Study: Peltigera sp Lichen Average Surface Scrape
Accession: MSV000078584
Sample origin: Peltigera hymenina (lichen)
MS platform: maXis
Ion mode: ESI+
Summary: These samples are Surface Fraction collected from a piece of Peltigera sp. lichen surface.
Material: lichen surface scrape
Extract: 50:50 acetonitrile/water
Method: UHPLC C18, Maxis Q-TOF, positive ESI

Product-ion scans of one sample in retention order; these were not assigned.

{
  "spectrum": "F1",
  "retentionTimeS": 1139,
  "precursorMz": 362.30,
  "peaks": [[360.32,999],[362.31,449],[226.95,218],[301.21,167],[314.68,91],[321.15,82],[205.81,78],[159.45,75],[191.42,69],[339.18,69]]
}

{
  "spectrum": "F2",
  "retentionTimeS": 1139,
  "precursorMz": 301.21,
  "peaks": [[301.21,999],[301.14,152],[225.05,71],[100.08,70],[66.54,68],[298.34,66],[250.08,64],[113.35,60],[151.63,60],[240.17,59]]
}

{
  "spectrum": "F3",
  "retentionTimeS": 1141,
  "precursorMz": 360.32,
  "peaks": [[360.32,999],[226.95,110],[301.22,81],[358.29,78],[111.50,54],[194.07,52],[211.23,51],[233.20,51],[285.77,50],[179.12,49]]
}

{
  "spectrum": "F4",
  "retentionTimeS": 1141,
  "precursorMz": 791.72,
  "peaks": [[791.73,999],[250.18,237],[408.31,219],[221.18,138],[266.17,115],[409.31,87],[455.31,77],[362.31,73],[787.62,72],[301.21,70]]
}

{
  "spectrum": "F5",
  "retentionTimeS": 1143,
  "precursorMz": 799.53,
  "peaks": [[799.53,999],[521.31,249],[796.53,210],[430.92,164],[522.32,125],[799.72,119],[226.95,117],[521.36,117],[93.31,115],[251.18,111]]
}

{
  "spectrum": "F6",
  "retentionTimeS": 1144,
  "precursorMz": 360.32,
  "peaks": [[360.32,999],[226.95,292],[158.96,160],[301.21,124],[296.27,110],[254.44,89],[209.01,85],[88.08,84],[192.59,84],[157.01,77]]
}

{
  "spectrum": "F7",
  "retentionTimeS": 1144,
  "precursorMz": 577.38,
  "peaks": [[577.38,999],[577.45,230],[575.50,123],[223.13,119],[426.13,119],[507.14,119],[533.85,109],[226.94,98],[358.02,98],[193.76,92]]
}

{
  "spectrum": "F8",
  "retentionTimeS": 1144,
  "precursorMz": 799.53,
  "peaks": [[799.53,999],[521.31,256],[519.29,221],[360.32,192],[463.28,185],[311.93,144],[796.53,144],[226.94,129],[158.96,125],[522.32,125]]
}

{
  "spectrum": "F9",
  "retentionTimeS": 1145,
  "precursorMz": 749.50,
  "peaks": [[749.50,999],[221.97,98],[474.96,97],[208.74,85],[408.30,85],[409.30,85],[266.98,80],[248.51,75],[452.30,73],[682.17,69]]
}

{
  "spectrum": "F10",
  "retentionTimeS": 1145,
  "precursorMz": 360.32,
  "peaks": [[360.32,999],[226.95,181],[360.25,84],[313.14,80],[340.35,80],[356.91,80],[71.63,77],[158.96,71],[360.13,69],[119.72,64]]
}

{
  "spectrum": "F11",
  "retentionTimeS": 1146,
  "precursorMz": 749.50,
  "peaks": [[749.50,999],[265.96,147],[226.94,113],[129.99,90],[386.27,90],[435.64,87],[385.24,81],[749.59,81],[537.19,78],[110.11,76]]
}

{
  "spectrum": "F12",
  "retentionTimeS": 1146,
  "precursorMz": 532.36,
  "peaks": [[532.36,999],[226.95,176],[529.45,176],[250.18,160],[529.39,144],[530.37,134],[530.45,126],[100.01,107],[495.06,107],[529.34,107]]
}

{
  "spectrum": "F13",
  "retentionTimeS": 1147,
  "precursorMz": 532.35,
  "peaks": [[532.36,999],[529.42,90],[226.95,78],[530.51,73],[417.04,67],[135.11,64],[428.97,64],[532.44,62],[362.34,60],[235.20,55]]
}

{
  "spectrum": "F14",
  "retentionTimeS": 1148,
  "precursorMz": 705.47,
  "peaks": [[705.47,999],[226.95,359],[430.91,173],[158.96,93],[703.54,85],[57.06,62],[355.47,57],[155.00,54],[218.12,54],[293.70,53]]
}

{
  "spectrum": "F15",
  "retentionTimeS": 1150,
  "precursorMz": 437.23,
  "peaks": [[437.24,999],[357.35,182],[320.86,162],[358.36,139],[301.20,122],[170.05,118],[371.16,118],[434.32,113],[90.36,106],[182.82,106]]
}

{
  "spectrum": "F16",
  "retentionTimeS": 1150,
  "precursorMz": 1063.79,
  "peaks": [[577.38,999],[578.39,327],[579.39,264],[226.95,201],[1063.78,177],[265.96,118],[158.96,94],[91.99,74],[430.91,74],[477.80,74]]
}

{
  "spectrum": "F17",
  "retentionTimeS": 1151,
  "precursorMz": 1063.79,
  "peaks": [[577.39,999],[578.39,435],[1063.81,195],[226.95,185],[441.29,104],[265.97,100],[579.39,97],[428.39,74],[592.28,69],[964.84,65]]
}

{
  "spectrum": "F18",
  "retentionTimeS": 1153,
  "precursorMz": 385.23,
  "peaks": [[385.24,999],[383.32,229],[108.81,87],[383.28,86],[319.19,79],[383.40,79],[327.23,75],[198.03,73],[315.14,73],[385.32,73]]
}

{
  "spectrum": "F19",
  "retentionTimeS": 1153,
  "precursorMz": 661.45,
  "peaks": [[661.45,999],[173.08,115],[327.23,91],[151.66,67],[657.91,64],[375.13,63],[645.55,62],[627.42,61],[308.29,60],[303.15,58]]
}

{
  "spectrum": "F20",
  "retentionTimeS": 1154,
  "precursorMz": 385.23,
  "peaks": [[385.23,999],[383.30,104],[385.40,62],[382.36,55],[304.96,53],[151.66,52],[154.08,52],[321.25,50],[287.12,49],[341.37,49]]
}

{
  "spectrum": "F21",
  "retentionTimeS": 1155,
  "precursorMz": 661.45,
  "peaks": [[661.45,999],[385.24,166],[645.60,140],[658.46,138],[661.62,131],[242.01,124],[615.43,103],[128.95,95],[201.13,94],[243.05,92]]
}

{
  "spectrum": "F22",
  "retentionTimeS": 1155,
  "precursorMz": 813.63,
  "peaks": [[327.23,999],[813.51,266],[328.23,173],[226.95,169],[455.30,159],[329.24,155],[813.63,113],[814.00,105],[456.27,103],[809.52,99]]
}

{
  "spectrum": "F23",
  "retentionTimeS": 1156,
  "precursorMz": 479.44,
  "peaks": [[479.44,999],[461.42,374],[462.42,258],[441.30,216],[321.32,166],[421.36,163],[322.33,148],[225.14,140],[125.11,128],[476.21,116]]
}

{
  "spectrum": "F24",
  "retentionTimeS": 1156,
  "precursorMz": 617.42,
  "peaks": [[617.42,999],[217.11,126],[615.53,98],[129.99,95],[226.94,94],[571.42,90],[615.50,82],[615.57,79],[390.04,67],[191.99,63]]
}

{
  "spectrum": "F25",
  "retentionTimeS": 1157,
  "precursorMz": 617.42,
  "peaks": [[617.42,999],[617.57,153],[615.13,128],[217.11,120],[615.58,117],[613.88,115],[607.23,90],[615.49,88],[617.33,79],[156.13,76]]
}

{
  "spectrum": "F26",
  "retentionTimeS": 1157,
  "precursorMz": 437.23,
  "peaks": [[437.24,999],[419.38,130],[435.34,109],[437.39,106],[357.36,101],[371.17,101],[437.54,96],[358.20,90],[173.09,88],[208.18,82]]
}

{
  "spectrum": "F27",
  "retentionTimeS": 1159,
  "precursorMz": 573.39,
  "peaks": [[573.39,999],[571.44,103],[573.51,91],[570.39,76],[315.16,73],[206.53,64],[165.01,62],[569.89,61],[233.98,60],[359.43,59]]
}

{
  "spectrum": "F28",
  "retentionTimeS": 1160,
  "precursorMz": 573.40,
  "peaks": [[573.39,999],[571.43,107],[570.45,94],[441.30,91],[389.81,72],[236.14,69],[513.27,69],[239.16,67],[161.02,64],[311.94,63]]
}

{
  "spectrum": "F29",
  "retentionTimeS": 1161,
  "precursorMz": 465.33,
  "peaks": [[465.34,999],[327.24,145],[226.97,108],[164.12,97],[86.56,95],[329.27,90],[158.97,88],[317.28,88],[355.71,84],[385.19,84]]
}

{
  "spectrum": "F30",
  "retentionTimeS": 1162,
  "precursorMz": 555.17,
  "peaks": [[555.18,999],[555.40,191],[487.15,105],[552.32,96],[554.88,95],[554.82,91],[555.36,90],[350.07,86],[399.25,84],[422.77,84]]
}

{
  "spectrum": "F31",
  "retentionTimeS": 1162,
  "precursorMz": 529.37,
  "peaks": [[529.38,999],[226.95,201],[158.97,179],[470.36,133],[147.90,125],[297.13,120],[529.54,116],[179.11,114],[466.32,109],[221.15,103]]
}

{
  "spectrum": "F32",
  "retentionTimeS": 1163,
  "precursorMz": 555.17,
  "peaks": [[555.18,999],[555.36,145],[554.84,128],[552.48,106],[94.35,100],[154.13,100],[226.95,98],[165.07,96],[263.12,96],[261.88,93]]
}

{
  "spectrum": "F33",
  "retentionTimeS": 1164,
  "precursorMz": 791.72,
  "peaks": [[791.71,999],[306.27,67],[789.61,65],[217.10,56],[173.08,54],[226.95,47],[791.82,44],[441.30,43],[789.72,41],[348.23,39]]
}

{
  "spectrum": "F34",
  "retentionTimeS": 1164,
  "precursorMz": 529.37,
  "peaks": [[529.37,999],[294.11,91],[217.11,88],[372.32,84],[430.92,77],[436.05,77],[67.00,73],[151.68,71],[426.15,71],[171.54,70]]
}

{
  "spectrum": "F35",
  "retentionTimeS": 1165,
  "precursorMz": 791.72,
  "peaks": [[791.71,999],[226.95,49],[789.48,28],[441.28,26],[791.84,26],[437.18,22],[430.90,22],[146.11,21],[655.16,21],[196.94,20]]
}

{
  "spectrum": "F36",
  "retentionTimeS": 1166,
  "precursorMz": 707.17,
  "peaks": [[707.15,999],[705.46,209],[705.50,150],[226.95,139],[363.93,109],[217.10,97],[437.18,94],[705.54,93],[294.93,80],[651.95,77]]
}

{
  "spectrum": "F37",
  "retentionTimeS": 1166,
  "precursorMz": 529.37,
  "peaks": [[529.36,999],[388.36,105],[256.96,103],[239.09,101],[294.94,99],[221.08,97],[526.81,97],[144.54,95],[299.06,95],[527.34,94]]
}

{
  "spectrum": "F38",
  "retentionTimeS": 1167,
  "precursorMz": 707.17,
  "peaks": [[707.16,999],[705.47,128],[226.95,109],[705.55,89],[707.45,83],[705.66,60],[687.62,58],[704.50,52],[707.53,52],[147.12,51]]
}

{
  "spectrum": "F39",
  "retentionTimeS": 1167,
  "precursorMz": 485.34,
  "peaks": [[485.34,999],[441.29,320],[443.29,147],[439.35,113],[442.30,111],[340.95,103],[385.28,97],[217.11,94],[482.79,94],[48.24,86]]
}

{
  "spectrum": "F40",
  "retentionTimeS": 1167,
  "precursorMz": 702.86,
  "peaks": [[430.91,999],[226.95,819],[362.92,387],[339.30,260],[634.87,241],[699.63,237],[702.57,237],[162.94,230],[281.04,222],[124.13,207]]
}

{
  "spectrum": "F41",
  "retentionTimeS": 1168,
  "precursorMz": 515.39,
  "peaks": [[515.38,999],[515.43,162],[226.95,158],[513.40,122],[184.90,114],[185.10,102],[150.56,100],[243.93,98],[469.26,98],[199.37,96]]
}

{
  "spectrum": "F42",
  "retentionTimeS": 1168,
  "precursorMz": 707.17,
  "peaks": [[707.16,999],[705.46,119],[226.95,81],[707.47,52],[705.14,50],[707.38,43],[296.84,37],[685.65,37],[162.94,36],[217.11,36]]
}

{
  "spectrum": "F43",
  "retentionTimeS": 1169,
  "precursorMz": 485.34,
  "peaks": [[485.34,999],[441.30,352],[483.38,227],[442.29,223],[443.30,124],[482.29,107],[60.76,102],[385.22,101],[286.17,94],[287.88,90]]
}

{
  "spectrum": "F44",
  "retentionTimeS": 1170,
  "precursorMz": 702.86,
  "peaks": [[226.95,999],[430.91,553],[158.96,287],[362.93,241],[498.90,198],[363.25,176],[688.66,169],[672.44,166],[670.87,157],[409.20,152]]
}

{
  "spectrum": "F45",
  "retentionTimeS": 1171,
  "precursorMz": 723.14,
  "peaks": [[685.43,999],[686.44,298],[723.15,164],[226.95,115],[721.49,74],[687.45,72],[363.24,71],[663.44,63],[684.16,54],[663.55,53]]
}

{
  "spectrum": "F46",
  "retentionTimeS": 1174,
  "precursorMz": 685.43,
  "peaks": [[685.43,999],[226.95,47],[158.96,41],[685.53,40],[619.51,38],[430.91,32],[217.10,31],[496.27,29],[617.41,28],[482.93,28]]
}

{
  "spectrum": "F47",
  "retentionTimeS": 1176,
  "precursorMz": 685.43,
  "peaks": [[685.44,999],[226.95,40],[685.54,26],[685.60,19],[651.42,16],[685.28,16],[441.30,15],[129.99,14],[615.46,14],[451.38,14]]
}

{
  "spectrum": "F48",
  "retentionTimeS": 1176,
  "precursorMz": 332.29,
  "peaks": [[332.29,999],[330.22,86],[183.04,78],[61.63,74],[168.47,67],[332.20,67],[147.65,65],[130.99,64],[302.26,64],[207.10,61]]
}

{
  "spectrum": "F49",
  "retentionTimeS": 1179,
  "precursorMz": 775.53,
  "peaks": [[775.53,999],[226.95,366],[158.97,232],[521.31,230],[294.95,193],[495.29,185],[381.29,183],[118.12,172],[496.29,155],[636.88,136]]
}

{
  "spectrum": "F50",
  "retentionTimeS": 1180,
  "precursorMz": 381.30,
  "peaks": [[381.30,999],[343.12,56],[243.95,51],[357.31,51],[158.96,50],[229.02,49],[85.76,42],[337.39,41],[381.21,41],[194.41,40]]
}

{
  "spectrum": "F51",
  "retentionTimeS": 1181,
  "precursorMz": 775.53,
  "peaks": [[775.53,999],[495.29,382],[521.31,274],[118.12,180],[300.97,174],[497.30,164],[226.95,148],[498.91,148],[227.95,146],[441.30,132]]
}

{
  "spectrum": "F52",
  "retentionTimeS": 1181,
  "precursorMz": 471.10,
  "peaks": [[471.11,999],[469.32,205],[469.38,159],[471.33,134],[469.28,120],[265.96,109],[252.88,92],[323.12,85],[155.03,79],[279.47,76]]
}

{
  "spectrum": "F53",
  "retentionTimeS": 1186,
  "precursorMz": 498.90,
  "peaks": [[226.95,999],[158.96,297],[362.92,272],[441.29,205],[227.95,154],[294.93,145],[191.93,111],[424.32,105],[138.09,101],[226.58,100]]
}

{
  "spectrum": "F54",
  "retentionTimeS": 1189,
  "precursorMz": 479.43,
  "peaks": [[479.44,999],[441.30,473],[461.43,380],[321.33,212],[125.11,183],[422.37,164],[421.36,162],[463.44,146],[442.30,134],[93.07,132]]
}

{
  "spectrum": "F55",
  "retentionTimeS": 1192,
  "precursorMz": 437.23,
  "peaks": [[437.24,999],[371.16,165],[421.35,143],[226.95,134],[437.17,127],[437.35,110],[357.36,109],[129.53,90],[252.28,85],[437.39,83]]
}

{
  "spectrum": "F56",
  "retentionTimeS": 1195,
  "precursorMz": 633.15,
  "peaks": [[633.15,999],[226.95,376],[362.93,318],[430.92,165],[158.96,152],[631.45,68],[633.44,54],[498.90,43],[631.51,43],[294.94,41]]
}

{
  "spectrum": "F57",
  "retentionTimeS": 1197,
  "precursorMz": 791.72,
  "peaks": [[791.73,999],[789.51,123],[791.52,92],[496.31,90],[226.95,87],[265.97,74],[455.32,74],[583.87,67],[200.96,57],[164.37,55]]
}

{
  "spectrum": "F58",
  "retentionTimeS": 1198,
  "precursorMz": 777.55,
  "peaks": [[777.55,999],[226.95,493],[294.94,282],[158.96,280],[497.31,263],[775.51,154],[634.88,150],[441.30,147],[118.12,143],[521.30,143]]
}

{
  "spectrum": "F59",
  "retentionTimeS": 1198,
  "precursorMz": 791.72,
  "peaks": [[791.72,999],[226.95,191],[791.50,155],[789.50,136],[362.93,103],[379.92,98],[495.29,79],[294.93,70],[68.38,68],[651.93,68]]
}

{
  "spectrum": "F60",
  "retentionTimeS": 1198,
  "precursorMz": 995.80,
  "peaks": [[509.39,999],[510.40,346],[226.95,236],[511.40,135],[995.80,100],[430.91,92],[465.22,82],[299.92,70],[261.13,64],[268.95,64]]
}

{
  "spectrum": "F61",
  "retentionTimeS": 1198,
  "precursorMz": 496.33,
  "peaks": [[226.95,999],[158.96,554],[496.32,489],[362.93,413],[430.91,149],[494.42,121],[294.94,94],[81.11,87],[255.15,86],[130.92,81]]
}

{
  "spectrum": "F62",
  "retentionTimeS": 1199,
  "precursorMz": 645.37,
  "peaks": [[509.40,999],[510.40,355],[645.49,316],[511.40,292],[158.96,227],[226.95,169],[643.54,115],[450.38,109],[409.38,107],[642.50,106]]
}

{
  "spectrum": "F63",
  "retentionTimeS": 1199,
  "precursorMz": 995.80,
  "peaks": [[509.39,999],[510.40,400],[226.95,108],[511.40,86],[995.78,72],[441.28,65],[702.85,57],[265.96,57],[511.88,56],[447.89,51]]
}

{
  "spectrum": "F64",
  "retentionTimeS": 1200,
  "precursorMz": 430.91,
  "peaks": [[226.95,999],[158.96,288],[362.92,104],[94.92,89],[429.21,86],[182.68,83],[206.13,83],[226.75,70],[296.99,65],[372.21,65]]
}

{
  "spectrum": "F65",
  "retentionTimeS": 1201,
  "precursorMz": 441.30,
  "peaks": [[441.30,999],[438.24,152],[158.96,147],[403.02,118],[173.08,107],[306.90,103],[220.90,94],[256.97,94],[63.63,88],[438.28,81]]
}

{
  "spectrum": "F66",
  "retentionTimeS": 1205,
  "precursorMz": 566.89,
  "peaks": [[362.92,999],[226.95,961],[509.39,642],[430.91,635],[294.94,528],[158.96,320],[431.92,117],[510.39,114],[566.87,107],[364.93,91]]
}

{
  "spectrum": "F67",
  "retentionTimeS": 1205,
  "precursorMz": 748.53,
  "peaks": [[748.52,999],[226.95,215],[748.60,106],[634.87,74],[730.54,70],[498.92,68],[158.97,63],[174.10,62],[685.43,60],[294.94,59]]
}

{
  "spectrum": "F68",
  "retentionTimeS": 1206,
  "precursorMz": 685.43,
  "peaks": [[685.43,999],[615.49,56],[226.95,42],[510.40,34],[671.62,34],[294.94,29],[56.95,27],[261.13,25],[441.88,25],[509.39,25]]
}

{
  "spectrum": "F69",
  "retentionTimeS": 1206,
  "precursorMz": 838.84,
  "peaks": [[173.08,999],[226.95,603],[362.92,366],[702.86,324],[838.58,190],[834.77,188],[430.91,180],[634.89,154],[174.08,152],[566.87,146]]
}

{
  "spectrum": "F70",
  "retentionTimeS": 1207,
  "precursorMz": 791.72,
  "peaks": [[791.72,999],[226.95,156],[789.51,120],[103.79,99],[352.16,99],[302.21,97],[385.17,95],[238.92,93],[500.91,93],[510.39,91]]
}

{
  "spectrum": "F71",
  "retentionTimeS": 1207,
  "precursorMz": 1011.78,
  "peaks": [[525.37,999],[526.37,667],[226.95,427],[498.90,203],[265.95,135],[226.92,129],[527.36,124],[522.36,103],[685.32,103],[736.85,103]]
}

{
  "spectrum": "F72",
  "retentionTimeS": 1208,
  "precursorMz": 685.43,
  "peaks": [[685.43,999],[197.97,42],[673.84,39],[509.38,34],[615.50,34],[685.32,34],[685.59,33],[199.14,32],[403.03,32],[683.49,30]]
}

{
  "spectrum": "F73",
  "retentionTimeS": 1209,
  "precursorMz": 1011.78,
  "peaks": [[525.37,999],[526.37,657],[226.95,218],[288.91,141],[1008.82,134],[509.38,130],[154.16,122],[529.86,115],[430.92,113],[515.92,105]]
}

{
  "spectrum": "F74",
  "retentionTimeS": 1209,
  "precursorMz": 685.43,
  "peaks": [[685.44,999],[226.95,57],[288.92,52],[469.94,41],[671.62,41],[486.93,40],[170.96,38],[220.93,36],[533.83,36],[486.88,36]]
}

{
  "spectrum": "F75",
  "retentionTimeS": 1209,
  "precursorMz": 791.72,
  "peaks": [[791.72,999],[306.89,192],[510.40,131],[204.91,124],[330.94,110],[158.97,107],[492.89,105],[308.89,103],[250.32,99],[337.13,97]]
}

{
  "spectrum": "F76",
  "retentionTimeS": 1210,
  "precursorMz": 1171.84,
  "peaks": [[685.44,999],[686.44,400],[226.95,225],[158.97,183],[509.38,135],[872.81,112],[335.92,101],[570.23,101],[577.87,94],[902.84,94]]
}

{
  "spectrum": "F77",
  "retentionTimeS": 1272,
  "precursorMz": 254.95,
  "peaks": [[213.92,999],[195.91,345],[254.95,214],[183.91,158],[214.92,157],[231.93,141],[201.93,114],[211.99,99],[110.81,97],[236.94,91]]
}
